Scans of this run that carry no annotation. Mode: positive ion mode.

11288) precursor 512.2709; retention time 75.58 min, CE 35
184.1332;0.331 253.3029;0.210 293.3420;0.419 295.2614;0.131 407.4642;0.192 411.4292;0.421 416.6890;0.132 421.4058;0.163 453.2852;0.159 454.4753;0.150 466.5312;0.150 469.3309;0.595 470.2733;0.192 471.0785;0.164 481.2966;0.328 494.2996;1.000 495.2488;0.491 502.8381;0.261.

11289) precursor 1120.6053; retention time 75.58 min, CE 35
352.4308;0.279 1017.8770;1.000 1070.5071;0.279 1102.6271;0.935 1103.2524;0.160.

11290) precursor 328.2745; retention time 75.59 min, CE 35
97.0170;0.036 143.0875;0.040 214.2442;0.071 227.9566;0.050 282.1489;0.044 287.1360;0.037 309.2222;0.174 310.3216;1.000 311.3630;0.044.

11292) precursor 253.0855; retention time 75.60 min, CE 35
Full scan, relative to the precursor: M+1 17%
102.9606;0.044 128.9450;0.104 151.0629;1.000 151.9949;0.092 167.0010;0.040 179.1171;0.047 194.0241;0.037 197.0506;0.048 225.1390;0.158 232.0117;0.074 235.2153;0.129 238.0988;0.185.

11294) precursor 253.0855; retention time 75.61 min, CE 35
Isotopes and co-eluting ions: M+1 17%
129.0242;0.088 150.9688;1.000 152.0033;0.115 179.1297;0.072 197.1169;0.053 225.1816;0.098 226.1409;0.032 235.1955;0.039 236.2697;0.033 238.0879;0.207 239.1737;0.043.

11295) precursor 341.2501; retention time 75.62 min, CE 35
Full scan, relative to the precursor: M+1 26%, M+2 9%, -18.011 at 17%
106.9947;0.030 121.0510;0.040 135.0338;0.043 217.0840;0.044 306.3320;0.049 323.2968;0.759 324.3205;1.000.

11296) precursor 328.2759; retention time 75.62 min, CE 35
214.1428;0.045 228.1484;0.056 250.1774;0.057 282.2859;0.097 286.8493;0.044 299.0022;0.038 300.3308;0.031 309.1613;0.053 310.2815;1.000.

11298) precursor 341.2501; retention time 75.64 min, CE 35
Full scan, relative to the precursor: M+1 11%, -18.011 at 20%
121.0650;0.033 135.0817;0.036 305.2626;0.031 323.2550;1.000.

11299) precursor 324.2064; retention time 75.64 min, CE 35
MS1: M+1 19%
212.1095;0.035 268.1624;1.000.

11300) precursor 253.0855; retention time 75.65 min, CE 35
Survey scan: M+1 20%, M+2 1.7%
129.0452;0.115 150.9920;1.000 152.1337;0.099 167.0728;0.040 179.1437;0.041 197.0233;0.046 225.1420;0.129 235.1467;0.040 238.0157;0.195.

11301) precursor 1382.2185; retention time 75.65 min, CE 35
1197.1780;1.000 1246.8088;0.303 1308.1401;0.740 1364.1719;0.622.

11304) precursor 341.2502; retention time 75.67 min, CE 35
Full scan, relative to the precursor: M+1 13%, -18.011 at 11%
121.0660;0.034 135.1030;0.040 247.2964;0.054 323.2586;1.000.

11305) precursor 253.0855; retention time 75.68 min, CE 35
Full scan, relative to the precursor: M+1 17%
128.9705;0.083 151.0119;1.000 151.9624;0.134 167.1318;0.075 179.1253;0.038 197.1575;0.039 213.1403;0.041 225.1294;0.100 226.0831;0.037 235.1165;0.074 236.1239;0.034 238.0661;0.173 239.1419;0.039 251.1399;0.036.

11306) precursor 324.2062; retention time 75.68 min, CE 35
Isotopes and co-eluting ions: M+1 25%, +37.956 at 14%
268.1639;1.000.

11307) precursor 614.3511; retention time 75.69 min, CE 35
295.1287;0.161 335.7978;0.221 349.0174;0.168 355.8954;0.152 358.8987;0.220 415.6722;0.145 472.5604;0.149 479.4103;0.179 521.3919;0.158 550.1878;0.151 567.7437;0.340 570.7003;0.203 578.2297;0.321 584.6862;0.328 595.4568;0.616 596.3763;1.000 602.6591;0.209 611.4246;0.144.

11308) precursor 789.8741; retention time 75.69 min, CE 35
430.2132;0.287 521.6943;0.280 545.6539;0.191 597.5641;0.358 625.3427;0.400 627.4353;0.688 693.3548;0.187 725.0518;0.401 726.1329;0.319 743.0547;0.185 746.4531;0.346 753.2321;0.718 759.4794;0.281 771.5844;1.000 772.3585;0.424 779.2726;0.231 781.0547;0.229 781.8467;0.447.

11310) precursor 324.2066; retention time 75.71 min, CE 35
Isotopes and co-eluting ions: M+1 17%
212.1604;0.031 268.1561;1.000.

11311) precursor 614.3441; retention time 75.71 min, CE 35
194.2027;0.117 253.2520;0.168 303.3344;0.121 427.1323;0.244 440.7980;0.177 441.4368;0.210 455.5449;0.142 495.7347;0.156 498.3577;0.126 559.5977;0.264 566.6349;0.116 567.9174;0.188 573.0541;0.198 575.6661;0.142 579.0692;0.204 595.7173;1.000 596.4977;0.625 605.5446;0.288.

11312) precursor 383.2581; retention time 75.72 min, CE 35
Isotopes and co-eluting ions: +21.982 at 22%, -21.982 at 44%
191.0236;0.035 276.9622;0.032 295.3079;0.036 323.0549;0.053 325.1747;0.034 337.3175;0.057 341.9334;0.170 347.2134;0.057 365.3048;1.000 366.2072;0.034.

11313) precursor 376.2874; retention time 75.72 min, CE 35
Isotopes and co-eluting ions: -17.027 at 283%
167.1316;0.109 239.0925;0.088 270.2196;0.165 272.1159;0.096 277.2583;0.138 291.2379;0.084 313.3762;0.440 325.3691;0.128 327.3094;0.098 331.2331;0.376 332.8280;0.137 335.0055;0.569 341.3158;0.603 344.4081;0.157 347.9924;0.210 355.3860;0.141 357.9407;0.644 358.8884;1.000.

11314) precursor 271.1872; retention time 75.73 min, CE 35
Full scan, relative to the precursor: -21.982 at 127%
122.9785;0.034 129.0705;0.050 137.0689;0.035 141.0909;0.031 142.9751;0.053 147.0255;0.108 157.0831;0.063 165.0328;0.055 168.9520;0.031 170.8453;0.042 177.1652;0.040 183.0802;0.038 208.9622;0.043 225.1777;0.040 230.1541;0.070 235.2259;0.033 243.1342;0.045 253.1932;1.000.

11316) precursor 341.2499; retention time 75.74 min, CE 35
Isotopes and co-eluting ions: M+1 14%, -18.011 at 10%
307.2796;0.031 314.3632;0.039 325.2268;1.000.

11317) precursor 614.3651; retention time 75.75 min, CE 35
257.1369;0.237 367.4094;0.159 454.2729;0.191 462.8822;0.159 467.6588;0.179 470.1737;0.147 479.0984;0.159 499.2297;0.250 527.3607;0.159 567.7328;0.213 572.7112;0.266 573.9543;0.171 575.5678;0.214 579.3956;0.260 595.4677;0.185 596.2552;1.000 597.5911;0.270 605.0251;0.275.

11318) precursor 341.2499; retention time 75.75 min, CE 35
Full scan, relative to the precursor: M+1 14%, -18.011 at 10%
135.1300;0.050 173.0328;0.034 247.3079;0.043 248.2798;0.033 300.7119;0.047 323.2869;0.660 324.3027;1.000.

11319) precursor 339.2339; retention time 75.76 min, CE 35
226.9398;0.037 241.2191;0.036 263.1971;0.038 266.9446;0.031 279.3206;0.045 281.1754;0.038 292.9770;0.034 303.3077;0.067 311.3726;0.079 320.2457;0.102 321.3465;1.000 330.0397;0.050.

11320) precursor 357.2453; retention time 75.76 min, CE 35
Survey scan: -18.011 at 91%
121.0154;0.085 139.0677;0.157 219.1653;0.032 245.1660;0.034 265.1486;0.033 311.3000;0.032 315.7198;0.106 321.3860;0.058 339.3239;1.000.

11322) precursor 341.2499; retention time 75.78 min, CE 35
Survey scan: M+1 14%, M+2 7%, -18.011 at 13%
307.2201;0.040 325.3158;1.000.

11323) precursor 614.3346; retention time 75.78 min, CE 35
242.2350;0.167 283.0160;0.161 331.2689;0.191 442.3245;0.385 470.8087;0.349 484.5669;0.158 512.9943;0.148 540.9462;0.152 546.5790;0.116 560.2345;0.118 568.0193;0.555 574.8475;0.321 582.4954;0.261 585.7829;0.190 587.1907;0.132 595.5001;0.312 596.5240;1.000 597.4570;0.581.

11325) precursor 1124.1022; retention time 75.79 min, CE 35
664.0734;0.365 667.2579;0.535 676.1440;0.647 780.4778;0.734 880.1267;0.222 887.8239;0.811 891.2859;1.000 966.5470;0.217 990.0262;0.535 1081.0256;0.697 1101.1082;0.132 1103.6025;0.736 1106.1869;0.183.

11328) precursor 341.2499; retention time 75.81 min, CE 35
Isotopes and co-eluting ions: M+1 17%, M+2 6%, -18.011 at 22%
314.3911;0.056 325.2935;1.000.

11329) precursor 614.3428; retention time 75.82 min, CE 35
355.3267;0.377 360.9443;0.199 440.1868;0.265 463.3853;0.198 464.2762;0.180 479.3350;0.225 527.1915;0.216 540.2377;0.355 553.5609;0.234 567.4603;0.302 568.2608;0.498 582.0630;0.280 583.2484;0.417 594.3517;0.248 595.8631;1.000 596.5985;0.941 597.6063;0.493 599.7258;0.207.

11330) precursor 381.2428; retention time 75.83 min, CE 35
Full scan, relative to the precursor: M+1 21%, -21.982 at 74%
321.2676;0.036 323.3431;0.032 363.2196;1.000.

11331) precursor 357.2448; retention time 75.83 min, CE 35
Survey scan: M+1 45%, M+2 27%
201.9554;0.036 247.2203;0.045 251.2421;0.109 265.2970;0.056 271.0200;0.033 299.3492;0.045 314.6605;0.038 317.8995;0.050 323.2608;0.071 338.8531;0.035 341.2922;1.000.

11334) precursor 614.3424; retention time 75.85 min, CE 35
218.9277;0.137 298.2405;0.163 305.3004;0.177 349.1357;0.207 441.5298;0.191 442.5424;0.161 487.3974;0.132 525.2666;0.301 534.9305;0.145 539.3664;0.135 564.0439;0.166 567.9430;0.196 568.6833;0.128 593.7039;0.127 595.5582;0.780 596.3960;1.000 597.4839;0.156 605.2210;0.544.

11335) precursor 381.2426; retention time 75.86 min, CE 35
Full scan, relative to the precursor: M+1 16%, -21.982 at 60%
323.2552;0.033 363.2949;1.000 372.2255;0.095.

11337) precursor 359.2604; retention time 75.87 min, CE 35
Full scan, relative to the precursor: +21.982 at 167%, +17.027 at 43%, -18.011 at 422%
271.0956;0.032 298.3026;0.381 313.3226;0.045 323.2278;0.098 341.2909;1.000.

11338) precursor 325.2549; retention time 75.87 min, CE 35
123.0257;0.033 157.0812;0.033 212.1521;0.051 225.2417;0.031 247.2429;0.081 268.1664;0.334 269.2861;1.000 307.1740;0.348.

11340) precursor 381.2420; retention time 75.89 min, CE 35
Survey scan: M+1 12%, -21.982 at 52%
321.0225;0.031 363.2274;1.000 371.9873;0.055.

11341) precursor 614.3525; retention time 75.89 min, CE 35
307.8150;0.160 335.0869;0.179 501.6555;0.197 515.0984;0.148 524.5529;0.148 539.5148;0.215 551.6740;0.315 553.3796;0.152 557.8677;0.380 565.2731;0.143 567.8301;0.560 572.3045;0.181 578.3386;0.399 587.1082;0.235 595.5243;1.000 596.5483;0.394 597.2682;0.350 605.3070;0.352.

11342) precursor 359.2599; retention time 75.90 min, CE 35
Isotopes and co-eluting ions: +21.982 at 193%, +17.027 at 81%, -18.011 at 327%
265.3241;0.061 298.3551;0.400 312.9761;0.055 323.3028;0.092 341.3810;1.000.

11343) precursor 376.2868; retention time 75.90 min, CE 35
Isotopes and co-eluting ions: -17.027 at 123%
171.9288;0.069 277.3284;0.140 292.3011;0.121 307.1186;0.084 312.1336;0.078 318.2914;0.087 322.1556;0.096 327.3240;0.081 335.0511;0.453 341.1822;0.460 342.3555;0.135 346.2727;0.105 348.3672;0.062 355.8172;0.153 358.1352;1.000 359.2823;0.278 364.4386;0.063 367.4408;0.334.

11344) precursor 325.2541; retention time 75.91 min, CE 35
169.1325;0.036 213.2169;0.033 247.2605;0.098 268.2638;0.399 269.2147;1.000 283.1691;0.030 307.2158;0.230.

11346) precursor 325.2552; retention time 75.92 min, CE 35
247.3017;0.120 268.2080;0.343 269.1905;1.000 307.1916;0.344.

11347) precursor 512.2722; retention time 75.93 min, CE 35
234.9479;0.241 246.9688;0.172 325.3600;0.192 334.1150;0.192 343.0032;0.173 427.3564;0.263 451.2122;0.222 453.2635;0.326 466.0580;0.215 476.0553;0.438 483.7137;0.242 486.0110;0.172 491.1752;0.606 492.8463;0.327 494.1746;1.000 495.3277;0.440 502.6802;0.465 503.4039;0.231.

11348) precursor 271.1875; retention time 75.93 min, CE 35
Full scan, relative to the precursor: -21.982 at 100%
76.9273;0.034 109.1307;0.047 129.0534;0.063 143.0162;0.042 157.0370;0.107 171.0129;0.097 173.0022;0.035 175.1346;0.054 183.0676;0.040 193.1928;0.089 211.1604;0.053 215.0671;0.042 225.1474;0.098 227.0410;0.036 229.1696;0.079 229.9849;0.047 253.2142;1.000 254.1332;0.038.

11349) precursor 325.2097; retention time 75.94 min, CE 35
109.0863;0.031 183.1164;0.044 213.1426;0.030 251.2514;0.036 268.1239;0.951 269.2438;1.000 289.3354;0.033 307.3010;0.320.

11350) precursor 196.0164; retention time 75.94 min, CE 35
67.0517;0.042 89.0794;0.039 110.9953;0.039 132.9398;0.042 136.0583;0.037 137.9952;0.883 138.9970;0.149 149.1118;0.030 152.0684;0.068 155.0171;1.000 172.9238;0.051 174.8941;0.103 177.1523;0.122 178.1054;0.119.

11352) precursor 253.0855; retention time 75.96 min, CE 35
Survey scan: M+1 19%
128.9946;0.064 151.0603;1.000 151.9623;0.081 167.0370;0.041 169.1077;0.043 185.0565;0.055 197.1582;0.055 225.2576;0.076 235.2344;0.155 238.0765;0.149 239.1991;0.030.

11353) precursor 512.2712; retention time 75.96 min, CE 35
199.8045;0.194 239.0698;0.195 295.0537;0.186 298.2924;0.310 356.3246;0.190 356.9940;0.285 385.1849;0.242 407.4496;0.172 413.3277;0.245 414.3478;0.294 440.2225;0.563 452.0128;0.372 453.4535;0.262 475.9914;0.309 483.4822;0.175 493.6920;1.000 494.5117;0.781 495.3413;0.367.

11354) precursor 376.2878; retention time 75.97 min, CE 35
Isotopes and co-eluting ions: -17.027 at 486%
156.1875;0.120 249.1091;0.102 264.2937;0.099 286.9356;0.107 288.0198;0.100 311.2177;0.102 313.3091;0.387 317.2537;0.125 319.2501;0.096 332.7953;0.099 334.8278;0.484 340.7458;0.318 341.3869;1.000 348.4328;0.214 353.9963;0.130 358.2090;0.919 359.1358;0.918 361.3097;0.196.

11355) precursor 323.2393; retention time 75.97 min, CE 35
94.9018;0.079 104.9907;0.112 135.0470;0.111 143.0741;0.069 169.0793;0.129 183.0401;0.170 185.1736;0.094 205.1754;0.106 235.1312;0.085 241.1857;0.083 247.2475;0.223 251.1538;0.071 265.2690;0.144 268.2398;0.139 287.3284;0.088 303.1729;0.069 305.3053;1.000 308.2964;0.159.

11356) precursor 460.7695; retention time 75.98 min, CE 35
237.2212;0.209 261.2992;0.169 333.3737;0.156 341.1962;0.233 359.1594;0.210 369.4338;0.203 386.8956;0.170 390.1693;0.156 397.3703;0.771 398.3154;0.188 403.1247;0.159 414.2397;0.372 415.3498;0.749 419.2043;0.577 419.9749;0.192 425.3657;0.220 442.1446;0.461 443.1542;1.000.

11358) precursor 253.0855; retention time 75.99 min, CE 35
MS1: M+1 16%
128.9907;0.114 151.0081;1.000 179.1710;0.053 197.0772;0.060 217.1245;0.045 234.8929;0.095 238.1979;0.137 253.0845;0.398.

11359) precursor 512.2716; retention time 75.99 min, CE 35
219.2246;0.208 286.8660;0.179 342.2385;0.112 439.2791;0.130 451.4858;0.145 453.2453;0.409 471.0198;0.165 476.3902;0.258 482.5168;0.118 483.5397;0.110 485.0011;0.143 489.1481;0.453 490.4612;0.177 491.7581;0.183 493.6743;0.291 494.4792;1.000 495.3069;0.204 500.0428;0.132.

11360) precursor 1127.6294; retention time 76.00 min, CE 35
992.9508;0.691 997.9880;0.442 1051.4962;1.000 1056.3384;0.526 1073.5526;0.203 1081.1759;0.318 1090.2415;0.685 1109.3208;0.871 1110.7170;0.910.

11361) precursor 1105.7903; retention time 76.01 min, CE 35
737.5028;0.159 929.0391;0.550 950.0482;0.112 951.2198;0.390 1072.3896;0.147 1076.5696;1.000 1085.7559;0.178 1087.3755;0.196.

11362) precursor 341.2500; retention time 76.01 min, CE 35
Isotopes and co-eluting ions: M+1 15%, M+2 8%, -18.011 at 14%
135.0286;0.033 161.0410;0.033 247.2747;0.037 323.2908;0.499 324.2838;1.000.

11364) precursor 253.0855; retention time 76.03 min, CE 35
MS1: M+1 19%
129.0891;0.053 151.0448;1.000 152.1267;0.088 179.1347;0.032 197.0937;0.042 211.2002;0.038 212.0939;0.036 217.1859;0.041 225.2605;0.102 235.1906;0.153 237.9656;0.138.

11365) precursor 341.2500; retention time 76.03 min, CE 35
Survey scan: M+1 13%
121.0974;0.034 135.0401;0.037 247.2661;0.052 323.3033;1.000.

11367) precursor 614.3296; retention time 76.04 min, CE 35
265.2724;0.179 266.9435;0.156 348.0376;0.153 429.1055;0.132 443.1520;0.187 513.7271;0.172 524.1971;0.240 527.6733;0.190 542.1923;0.145 551.6375;0.201 567.8367;0.142 571.3363;0.247 588.9055;0.166 593.9575;0.165 595.5474;0.834 596.2812;1.000 597.2139;0.425 605.4168;0.215.

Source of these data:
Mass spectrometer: LTQ-FT (Thermo Fisher Scientific)
This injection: blank injection
Data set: LC-MS analysis of parsley
